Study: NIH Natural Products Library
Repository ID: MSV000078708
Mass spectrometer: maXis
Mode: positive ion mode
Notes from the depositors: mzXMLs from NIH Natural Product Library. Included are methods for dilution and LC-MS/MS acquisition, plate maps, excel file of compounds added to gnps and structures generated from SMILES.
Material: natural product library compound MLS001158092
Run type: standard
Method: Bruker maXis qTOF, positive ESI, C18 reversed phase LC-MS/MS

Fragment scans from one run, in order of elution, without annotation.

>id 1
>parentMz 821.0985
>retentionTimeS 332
        mz        int
=====================
   105.072         38
   130.070         53
   137.060         50
   156.050         37
   162.049         39
   176.067         44
   236.027         45
   245.046         46
   261.104        100
   262.110         61
   263.115         79
   270.981         47
   289.101         43
   301.111         38
   305.127         41
   320.836         46
   368.186         39
   375.971         41
   412.200         43
   437.186         70
   541.762         40
   714.428         39

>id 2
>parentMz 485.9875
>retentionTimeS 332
        mz        int
=====================
   117.847         29
   130.067         50
   131.066         33
   132.082         29
   144.077         30
   160.074         33
   161.012         30
   162.092         43
   169.115         32
   176.072         29
   177.090         27
   190.085         46
   197.095         30
   237.051         34
   251.071         29
   254.052         45
   258.095         30
   258.866         29
   269.080        100
   269.999         28
   274.149         34
   282.018         27

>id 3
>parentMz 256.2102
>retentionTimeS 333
        mz        int
=====================
    95.086         58
   137.034         66
   143.998         64
   158.995         78
   185.082        100
   195.085         56
   203.852         10
   240.151         66
   252.958         72

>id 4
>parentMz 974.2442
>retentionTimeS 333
        mz        int
=====================
   168.024          6
   226.949          9
   303.135          7
   349.175          6
   366.298          6
   369.887          6
   372.376          7
   388.136          6
   455.529          9
   457.328          7
   465.210          7
   481.784          5
   537.391        100
   537.522          6
   538.205          6
   538.396         36
   539.396         14
   539.437          7
   553.794          5
   580.831          7
   581.143          6
   801.054          6

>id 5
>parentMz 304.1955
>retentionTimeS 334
        mz        int
=====================
   131.066         32
   161.050         14
   196.908         43
   199.115         39
   202.777         47
   212.235        100
   213.236         37
   214.243         22
   227.054          9
   244.032         39
   274.119         34
   287.155         24
   295.015         51

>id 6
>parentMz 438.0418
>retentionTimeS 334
        mz        int
=====================
   109.065         20
   118.061         18
   120.052         20
   121.064        100
   122.068         39
   130.927         18
   137.061         33
   164.047         25
   173.921         19
   189.053         26
   198.798         22
   205.048         23
   217.054         18
   219.020         18
   239.868         17
   263.111         19
   274.070         21
   338.883         22
   340.207         19
   382.140         17
   395.701         17
   420.399         21

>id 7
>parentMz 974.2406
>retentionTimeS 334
        mz        int
=====================
   226.943         12
   319.135         14
   323.681         13
   368.751         11
   385.244         11
   403.171         11
   416.328         12
   416.869         11
   461.184         12
   515.805         13
   532.596         12
   537.301         12
   537.394        100
   538.397         51
   539.393         21
   542.527         11
   551.090         12
   629.738         14
   664.841         11
   699.058         12
   719.395         11
   720.944         11

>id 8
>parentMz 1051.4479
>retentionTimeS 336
        mz        int
=====================
   122.904          7
   129.053         10
   170.045         11
   226.949          8
   309.926         11
   422.176          8
   462.531         10
   477.116         11
   492.859          7
   516.369          7
   537.393        100
   537.457         10
   537.693          7
   538.396         14
   539.392         11
   540.371         10
   628.694          7
   650.732          7
   775.185          7
   796.390          8
   824.726          8
   860.282          9

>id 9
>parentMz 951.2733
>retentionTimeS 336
        mz        int
=====================
   107.962         13
   133.068         14
   176.984         11
   278.230         11
   291.257         12
   303.117         14
   321.268         14
   346.899         12
   363.427         15
   389.183         10
   435.189         11
   437.193        100
   438.200         28
   439.213         10
   537.388         37
   538.395         20
   554.379         10
   610.002         13
   611.143         12
   740.803         10
   742.998         10
   796.053         11

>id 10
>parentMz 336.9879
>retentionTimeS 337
        mz        int
=====================
   133.985         41
   154.978         41
   234.989        100
   258.031         20
   262.169         33
   292.992          5

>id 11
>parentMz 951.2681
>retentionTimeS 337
        mz        int
=====================
   107.966         24
   150.026         25
   288.123         26
   289.124         22
   329.103         21
   403.906         36
   422.900         28
   435.172         20
   436.192         21
   437.193        100
   438.191         40
   439.199         62
   440.190         29
   478.778         25
   537.403         24
   538.427         23
   539.406         25
   540.396         28
   557.016         24
   601.284         21
   774.260         29
   848.936         27

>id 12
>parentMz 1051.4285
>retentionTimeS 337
        mz        int
=====================
   123.934         14
   129.055         18
   162.054         18
   332.081         14
   429.334         15
   435.172         16
   437.184         18
   516.008         14
   537.181         16
   537.392        100
   538.393         51
   539.402         20
   540.433         15
   541.399         13
   612.876         15
   628.904         14
   640.814         15
   652.703         18
   665.077         16
   749.605         18
   769.582         19
   776.526         16

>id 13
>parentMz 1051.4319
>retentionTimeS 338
        mz        int
=====================
   130.054         13
   132.000         12
   149.950         16
   153.071         13
   261.101         21
   323.920         15
   331.972         13
   346.780         15
   369.214         13
   388.406         13
   446.535         15
   537.395        100
   538.402         57
   539.392         22
   539.406         22
   541.572         12
   599.094         12
   642.947         14
   673.041         15
   699.163         12
   777.336         13
   813.960         12

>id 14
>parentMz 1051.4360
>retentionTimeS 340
        mz        int
=====================
   129.057         12
   139.915         11
   201.774         21
   263.899         12
   320.961         18
   323.165         14
   351.704         10
   463.198         13
   465.089         14
   486.991         15
   494.026         14
   503.181         12
   520.198         12
   534.743         17
   537.391        100
   538.391         31
   539.401         12
   645.290         13
   659.432         11
   784.343         17
   871.185         11
   955.436         12

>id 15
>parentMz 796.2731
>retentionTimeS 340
        mz        int
=====================
   107.087         57
   188.938         60
   229.146         62
   240.102         49
   268.950         58
   278.117         49
   301.218         55
   303.162         82
   322.024         51
   361.230         72
   392.831         51
   450.154         51
   455.113         57
   468.805         51
   476.902         55
   509.594         68
   537.391         94
   565.152         74
   660.562         82
   664.250         57
   672.137         52
   716.498        100

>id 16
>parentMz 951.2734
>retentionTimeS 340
        mz        int
=====================
   181.935         51
   284.093         49
   432.788         41
   433.165        100
   434.179         59
   437.205         58
   438.316         38
   454.832         45
   463.773         48
   493.920         37
   515.054         42
   531.544         41
   537.390         62
   538.383         64
   561.072         57
   563.148         44
   566.961         47
   637.709         41
   669.194         38
   683.870         57
   688.578         37
   705.074         54

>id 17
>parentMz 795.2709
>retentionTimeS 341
        mz        int
=====================
   105.068         62
   143.130         57
   241.019         57
   287.118         60
   301.211         65
   312.278         58
   323.086         69
   334.905         62
   372.272        100
   432.149         52
   433.182         51
   476.868         58
   552.918         54
   581.268         72
   585.079         48
   628.136         49
   657.880         54
   716.137         49
   753.288         66
   785.331         55
   788.782         60
   792.195         49

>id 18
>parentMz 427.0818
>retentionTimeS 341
        mz        int
=====================
   136.920         35
   154.934         31
   155.006         36
   199.129         37
   213.812         50
   215.027         42
   237.092         42
   238.013         42
   240.213         44
   241.091        100
   242.089         32
   248.787         34
   255.105         22
   284.050         43
   305.103         27
   324.379         48
   341.118         47
   342.841         30
   343.132         38
   361.143         31
   361.238         26
   373.144         51

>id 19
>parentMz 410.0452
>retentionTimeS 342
        mz        int
=====================
   103.056         12
   105.070         17
   108.109          7
   109.936          6
   117.077          7
   119.945          7
   128.049         88
   129.049          7
   130.023          6
   146.060         43
   147.062         26
   148.070          7
   156.045         50
   157.048          6
   167.089         13
   174.056         40
   261.052          8
   261.102        100
   262.106         29
   263.109         10
   266.177          7
   274.907          8

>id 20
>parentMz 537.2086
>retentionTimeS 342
        mz        int
=====================
   169.024         67
   173.051         90
   190.081         69
   209.117         98
   264.954         92
   273.062         75
   321.946         58
   322.125         67
   324.985         58
   326.009         87
   343.117         71
   346.932         52
   350.061         58
   367.209         96
   400.857         81
   403.171         52
   407.254         58
   430.200        100
   438.192         90
   451.145        100
   467.062         94
   471.460         81

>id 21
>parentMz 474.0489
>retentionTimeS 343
        mz        int
=====================
   116.054         48
   117.922         90
   121.860         77
   135.119         83
   158.903         88
   164.994         92
   187.088         88
   221.999         58
   239.054         75
   240.065         81
   265.071         58
   267.123        100
   291.053         75
   323.123         67
   343.121         75
   367.221         69
   390.154         17
   391.165         81
   405.160         56
   406.154         65
   432.176         67
   471.343         96

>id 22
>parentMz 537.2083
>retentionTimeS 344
        mz        int
=====================
   125.093         76
   133.063         66
   148.936         83
   168.988         44
   171.848         61
   217.976         59
   218.955         44
   257.114         58
   273.056         41
   307.154         53
   322.943         66
   340.079         49
   355.023         56
   364.046         47
   373.033         66
   389.234         68
   412.136         68
   430.238         53
   443.327        100
   455.844         49
   459.787         49
   535.010         78

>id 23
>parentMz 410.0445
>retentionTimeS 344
        mz        int
=====================
   105.070         66
   106.109         19
   128.050         57
   129.061         29
   131.164         21
   131.950         16
   144.886         18
   146.060         80
   156.045        100
   156.997         21
   157.044         22
   169.078         19
   174.053         89
   175.057         21
   216.006         18
   218.090         19
   260.740         21
   261.099         91
   262.106         33
   263.811         26
   334.905         27
   369.153         20

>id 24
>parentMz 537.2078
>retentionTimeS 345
        mz        int
=====================
   157.981         76
   171.012         84
   197.033         75
   203.097         69
   225.037         78
   258.054         88
   262.017         86
   274.116         96
   282.275         73
   291.162         78
   308.096         84
   311.136         80
   332.923         65
   340.912         67
   387.838         65
   399.968         94
   402.659        100
   426.206         75
   459.207         84
   481.181         92
   517.126         65
   528.658         65

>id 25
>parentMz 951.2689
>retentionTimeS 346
        mz        int
=====================
   156.944         24
   198.971         22
   265.116         22
   288.925         30
   293.060         25
   304.675         33
   318.289         21
   322.321         20
   354.158         25
   437.190        100
   438.201         22
   519.287         21
   537.392         68
   538.279         25
   538.390         60
   541.215         26
   541.391         20
   542.248         22
   659.760         28
   706.587         23
   783.207         22
   852.106         22

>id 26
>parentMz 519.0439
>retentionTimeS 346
        mz        int
=====================
   129.092         24
   143.016         12
   156.055         14
   197.053         13
   212.054         13
   222.905         11
   234.068         11
   237.970         11
   240.040        100
   240.087         11
   241.042         19
   258.048         27
   286.915         13
   308.095         21
   326.112         19
   342.026         15
   368.122         38
   369.129         29
   389.187         12
   437.201         12
   459.199         12
   459.241         14

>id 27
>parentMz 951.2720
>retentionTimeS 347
        mz        int
=====================
   250.182         32
   265.038         30
   277.948         39
   436.269         28
   437.193        100
   438.195         52
   523.850         37
   537.381         58
   537.448         32
   537.826         25
   538.404         37
   541.231         28
   542.188         29
   543.152         29
   543.973         39
   569.789         29
   574.126         28
   598.724         25
   614.266         25
   642.851         36
   709.643         28
   746.311         28

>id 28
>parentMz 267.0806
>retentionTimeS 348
        mz        int
=====================
    98.877         11
    98.984        100
   103.890          1
   137.818          7
   166.883          9
   178.922          9
   185.830         11
   195.088          6
   244.921          3

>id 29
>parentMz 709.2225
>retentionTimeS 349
        mz        int
=====================
   185.111         62
   216.922         55
   289.151         72
   316.176         77
   329.120         73
   332.168         47
   336.944         58
   395.890         60
   408.306         45
   430.803         48
   473.436         77
   510.790         68
   512.821         68
   541.386         37
   558.049         82
   647.334         48
   675.236         45
   678.353         53
   689.602         53
   707.422         75
   707.443         37
   707.451        100

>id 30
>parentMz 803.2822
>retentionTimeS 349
        mz        int
=====================
   107.971          4
   289.158          5
   321.775          6
   331.925          4
   386.252          4
   406.900          4
   436.843          4
   469.815          4
   480.373          5
   506.755          4
   510.062          4
   518.997          4
   519.464          5
   535.830          4
   537.394        100
   538.265          4
   538.395         34
   539.392         18
   540.397          7
   562.743          4
   583.237          5
   697.790          4

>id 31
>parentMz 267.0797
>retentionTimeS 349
        mz        int
=====================
    98.985        100
    99.008         11
   123.105          5
   155.050         11
   195.091          9
   197.059         11
   208.100          8
   208.927         11
   209.025          9
   210.267          1
   238.114          6
   241.130          9
   241.269          6
   265.155          8

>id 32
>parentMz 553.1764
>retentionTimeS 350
        mz        int
=====================
   141.997         48
   160.117         27
   171.106         49
   177.014         42
   184.949         40
   207.899         45
   233.095        100
   242.009         46
   246.947         33
   248.862         59
   251.210         23
   289.161         25
   308.153         32
   313.168         25
   324.838         35
   329.164         31
   335.871         39
   337.120         29
   350.940         37
   410.953         39
   462.005         21
   551.115         49

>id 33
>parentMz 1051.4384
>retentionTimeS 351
        mz        int
=====================
    96.925          5
   129.053          4
   187.061          3
   244.922          4
   290.737          5
   300.918          4
   372.111          3
   372.810          3
   425.200          5
   492.409          5
   505.765          5
   535.457          5
   536.789          5
   537.393        100
   538.397         28
   539.394         12
   540.410          8
   566.673          5
   609.152          4
   712.653          4
   852.065          3
   889.450          4

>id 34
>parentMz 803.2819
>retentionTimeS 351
        mz        int
=====================
   124.087         19
   126.847         18
   132.078         17
   134.011         22
   158.965         14
   223.898         19
   226.973         21
   234.087         20
   235.123         18
   264.934         16
   278.097         17
   292.158         14
   343.143         16
   368.916         17
   437.093         17
   523.491         20
   537.395        100
   538.398         23
   539.392         24
   541.399         19
   564.973         16
   717.474         24

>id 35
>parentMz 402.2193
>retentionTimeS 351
        mz        int
=====================
   101.066         11
   137.125          8
   150.138         11
   158.086          9
   190.053         11
   199.831          7
   206.996         11
   212.075         11
   229.065          7
   235.997         12
   240.071         11
   243.084          9
   248.881          9
   257.134         10
   267.874          8
   276.129         10
   283.264        100
   284.269         15
   300.164         17
   342.174         10
   343.161          8
   360.161         11

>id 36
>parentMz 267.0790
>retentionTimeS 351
        mz        int
=====================
    97.064         32
    97.994         29
    98.984        100
   143.085         22
   155.070         34
   184.103         29
   221.125         23
   228.096         26
   250.151         30
   252.157         22

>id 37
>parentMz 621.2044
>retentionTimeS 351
        mz        int
=====================
   240.950         85
   241.956         63
   242.957         70
   281.209         63
   288.925         63
   311.206         91
   325.962         93
   326.178        100
   355.871         80
   356.183         70
   375.135         91
   389.160         70
   392.887         72
   401.291         87
   409.131         83
   410.457         65
   415.151         67
   442.264         76
   472.238         96
   527.949         89
   537.379         67
   579.329         80

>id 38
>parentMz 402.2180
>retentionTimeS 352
        mz        int
=====================
    97.968         20
   133.981         15
   145.889          7
   153.123         11
   164.001         16
   199.081         18
   230.087         16
   243.093         12
   255.948         18
   256.094         13
   266.011         16
   268.145         11
   272.103         13
   283.262        100
   283.301          6
   284.267         29
   288.171         15
   289.100         14
   298.172         11
   328.132         10
   349.048          2
   399.303         18

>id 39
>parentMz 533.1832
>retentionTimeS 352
        mz        int
=====================
   143.013         62
   195.041         84
   221.217         80
   242.910         53
   245.947         69
   295.874         64
   296.288         53
   301.957         55
   309.047         36
   312.915         35
   325.804         73
   360.142         60
   362.014         93
   382.226         78
   408.258         60
   412.164        100
   437.188         38
   447.224         36
   447.304         56
   464.004         64
   478.312         69
   531.363         60

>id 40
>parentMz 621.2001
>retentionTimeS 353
        mz        int
=====================
   107.966         57
   188.947         32
   240.968        100
   251.951         64
   287.097         32
   365.848         32
   386.956         36
   409.143         33
   413.142         56
   414.146         26
   415.987         48
   432.863         43
   447.881         38
   456.158         38
   456.817         37
   466.077         49
   468.926         49
   524.816         33
   537.383         40
   539.374         32
   577.315         36
   619.382         54

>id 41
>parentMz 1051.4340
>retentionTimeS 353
        mz        int
=====================
   129.051          4
   157.988          3
   158.970          4
   248.093          4
   326.044          4
   328.121          4
   436.212          6
   454.756          4
   459.317          3
   514.824          4
   526.737          3
   534.342          3
   536.253          3
   537.212          3
   537.392        100
   538.398         42
   538.468          3
   538.519          4
   539.395         13
   540.395          4
   731.557          4
   911.619          4

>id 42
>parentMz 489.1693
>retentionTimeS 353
        mz        int
=====================
   140.962         71
   174.057         71
   196.891         86
   199.109         53
   231.078        100
   240.960         61
   259.001         59
   298.994         75
   301.218         80
   325.789         43
   333.369         61
   383.144         82
   401.152         90
   419.171         92
   424.178         80
   426.123         80
   428.138         76
   429.420         63
   437.167         55
   437.196         76
   461.320         69
   487.307         57

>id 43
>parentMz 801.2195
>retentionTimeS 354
        mz        int
=====================
   107.034         30
   146.982         30
   163.112         35
   176.077         39
   221.004         26
   243.056         30
   291.182         28
   302.230         27
   340.923         33
   344.914         33
   350.116         28
   352.175         37
   419.236         27
   528.035         30
   535.963         32
   537.388        100
   537.572         27
   538.405         43
   539.413         32
   541.557         27
   600.468         32
   751.332         29

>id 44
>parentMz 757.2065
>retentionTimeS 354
        mz        int
=====================
   132.983         76
   178.008         51
   215.111         92
   242.858         96
   243.124        100
   284.990         82
   287.145         82
   301.151         67
   344.128         71
   479.257         65
   496.147         59
   498.989         55
   507.283         90
   525.705         73
   533.225         61
   539.397         96
   633.799         57
   639.514         80
   660.240         51
   685.385         59
   706.979         55
   752.631         53

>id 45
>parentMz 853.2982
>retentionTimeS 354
        mz        int
=====================
   314.903         58
   337.101         63
   338.150         58
   338.194         63
   351.910         60
   371.159        100
   395.368         56
   430.138         72
   493.120         53
   537.259         68
   569.941         67
   590.086         61
   604.019         61
   640.960         53
   651.778         58
   659.795         53
   670.610         53
   680.029         75
   695.069         65
   807.991         56
   815.498         79
   844.580         81

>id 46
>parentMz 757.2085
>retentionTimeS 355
        mz        int
=====================
   155.062         65
   170.092         60
   181.943         73
   259.116         62
   287.151         95
   331.192         62
   343.135         64
   371.172         93
   377.257         82
   425.125         84
   484.841         76
   489.845         69
   502.056         76
   507.144         85
   537.398         76
   599.844         71
   631.241        100
   632.222         69
   671.745         60
   718.396         71
   749.266         62
   755.314         69

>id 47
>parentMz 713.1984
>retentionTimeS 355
        mz        int
=====================
   129.986         69
   157.119         68
   216.922         92
   218.093         63
   254.961         63
   303.141         52
   307.143         55
   315.186         50
   327.181         58
   354.202         61
   365.300         66
   373.159         73
   452.323         84
   495.115         52
   505.245         66
   524.911         64
   537.374         81
   604.082         58
   635.910         73
   641.337         52
   653.043         52
   684.197        100

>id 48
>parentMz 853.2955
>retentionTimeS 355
        mz        int
=====================
   193.058         96
   210.189         84
   263.113         69
   283.168         90
   353.165         67
   371.178         78
   379.929         74
   400.465         71
   458.878         88
   473.349         76
   489.048         73
   490.771         69
   537.384         90
   538.384         74
   539.406         71
   609.014         90
   622.794         78
   672.761        100
   692.923         80
   696.286         73
   807.983         73
   850.049         71

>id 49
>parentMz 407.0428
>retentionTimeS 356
        mz        int
=====================
   105.070         75
   107.977         78
   111.074         82
   119.086         47
   133.058         65
   133.074         82
   136.917        100
   149.132         61
   194.910         75
   195.071         67
   212.890         61
   243.891         39
   273.115         78
   290.900         84
   293.008         77
   298.677         47
   308.148         78
   319.999         73
   324.963         20
   327.238         77
   343.106         78
   365.156         86

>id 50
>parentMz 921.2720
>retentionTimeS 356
        mz        int
=====================
   173.082          6
   234.781          6
   238.956          6
   268.913          5
   348.959          5
   371.350          6
   372.164          7
   407.182        100
   408.184         38
   408.316          7
   431.953          6
   436.197          9
   439.113          6
   511.735          6
   534.241          6
   537.391         45
   538.392         19
   565.968          9
   677.979         15
   678.943          7
   678.991          6
   789.998          8

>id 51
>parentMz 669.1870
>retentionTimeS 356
        mz        int
=====================
   107.966         51
   155.062         57
   156.080         54
   176.989         45
   184.111         58
   213.113         54
   214.116        100
   243.114         46
   259.124         54
   287.137        100
   326.871         58
   360.194         45
   371.174         44
   379.169         54
   435.213         50
   479.740         52
   491.027         45
   500.702         46
   522.243         43
   596.879         43
   597.305         45
   656.481         70

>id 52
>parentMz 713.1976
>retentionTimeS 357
        mz        int
=====================
   157.126         80
   207.030         82
   215.085         94
   222.138         68
   278.954         62
   288.914         68
   357.147         78
   382.879         72
   439.138         66
   459.313         74
   466.154         66
   468.288         78
   508.099         62
   547.134         72
   557.156         72
   601.644         72
   648.190         82
   651.127         88
   671.466         80
   692.233        100
   693.333         90
   706.211         74

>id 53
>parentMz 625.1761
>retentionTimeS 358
        mz        int
=====================
   127.035         59
   153.118         56
   155.068         62
   169.083         55
   171.056         53
   199.092         60
   215.090         58
   244.116         55
   256.110         58
   262.094         51
   276.937         60
   277.218         53
   291.902         60
   371.197         53
   375.186        100
   377.319         52
   389.293         53
   421.428         55
   476.664         64
   537.434         88
   621.444         59
   623.410         62

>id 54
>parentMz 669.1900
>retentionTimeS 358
        mz        int
=====================
   133.065         69
   144.962         80
   217.072         61
   229.110         69
   283.942         75
   300.306         64
   313.298         69
   330.925         90
   337.101         59
   341.210         75
   371.151        100
   375.207         90
   419.236         76
   424.149         64
   461.187         92
   473.107         71
   488.895         64
   529.005         69
   537.386         75
   583.602         86
   600.985         73
   667.223         68

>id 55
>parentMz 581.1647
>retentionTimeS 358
        mz        int
=====================
   127.031         55
   133.067         68
   134.998         58
   147.112         51
   171.064         57
   172.073         75
   173.043         51
   185.046         63
   199.089        100
   201.026         51
   221.143         71
   271.154         57
   287.144         51
   292.910         50
   323.773         63
   371.172         64
   440.010         54
   465.729         70
   480.774         53
   538.057         54
   549.833         53
   578.354         74

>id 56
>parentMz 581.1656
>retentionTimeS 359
        mz        int
=====================
   111.036         59
   124.018         66
   140.960         63
   186.087         56
   188.949         56
   218.252         73
   226.946         60
   232.108         71
   243.116         85
   271.161         58
   288.924         79
   293.165         75
   303.138         60
   331.164         81
   357.142         60
   403.182         53
   465.171         64
   469.235         89
   470.254         69
   509.276         69
   510.278        100
   538.648         70

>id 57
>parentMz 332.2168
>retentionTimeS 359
        mz        int
=====================
    95.045         18
   113.027         16
   119.057         24
   136.950          9
   136.976          8
   140.917         19
   147.117         26
   163.876         29
   240.267        100
   241.275         28
   242.913         23
   312.126         25
   315.186         32
   330.096         15
   330.320         24

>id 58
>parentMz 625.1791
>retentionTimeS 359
        mz        int
=====================
   107.960         65
   133.084         69
   139.071         65
   142.063         88
   149.062         78
   156.989         72
   198.783         89
   236.921         63
   283.192         54
   288.157         52
   293.080         62
   367.140         57
   371.155        100
   490.242         57
   491.133         57
   529.697         82
   535.134         60
   563.724         86
   606.056         69
   618.862         62
   621.434         60
   623.401         78

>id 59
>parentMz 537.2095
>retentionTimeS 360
        mz        int
=====================
   155.070        100
   156.074         92
   171.064         97
   199.084         51
   215.091         63
   218.076         53
   235.095         64
   243.112         60
   249.908         51
   266.011         68
   303.142         60
   308.022         55
   324.867         70
   331.178         51
   369.205         56
   371.157         56
   404.198         58
   469.952         55
   479.270         62
   511.173         55
   513.344         56
   530.792         56

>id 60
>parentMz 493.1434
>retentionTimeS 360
        mz        int
=====================
   127.033         46
   144.077         60
   151.005         55
   169.063         54
   171.082         56
   215.095         48
   227.958         47
   244.128         44
   250.166         46
   255.009         44
   259.109        100
   259.135         62
   261.100         52
   262.107         51
   297.011         54
   357.157         94
   358.161         71
   365.148         71
   383.148         49
   412.111         43
   421.224         46
   437.188         53

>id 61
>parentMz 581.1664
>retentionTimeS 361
        mz        int
=====================
   164.919         56
   199.092         71
   200.101         88
   212.072         83
   219.896         48
   239.021         88
   242.957        100
   325.222         69
   341.662         44
   359.145         77
   371.170         63
   387.218         90
   412.159         85
   427.274         83
   463.511         31
   484.960         85
   491.777         79
   510.268         73
   521.102         60
   524.201         44
   576.861         48
   579.374         56

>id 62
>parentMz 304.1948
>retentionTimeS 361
        mz        int
=====================
   184.865         23
   212.229        100
   235.862          5
   259.116         40

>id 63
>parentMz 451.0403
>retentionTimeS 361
        mz        int
=====================
   135.128         12
   167.012         12
   193.011         10
   200.085         11
   215.094         12
   241.993         12
   256.145         10
   273.006         11
   275.128         11
   277.134         13
   337.169         22
   359.250         12
   366.149         17
   369.140         15
   370.143         10
   371.167         13
   407.172         11
   416.169         12
   423.176         14
   437.871         11
   448.180         10
   449.285        100
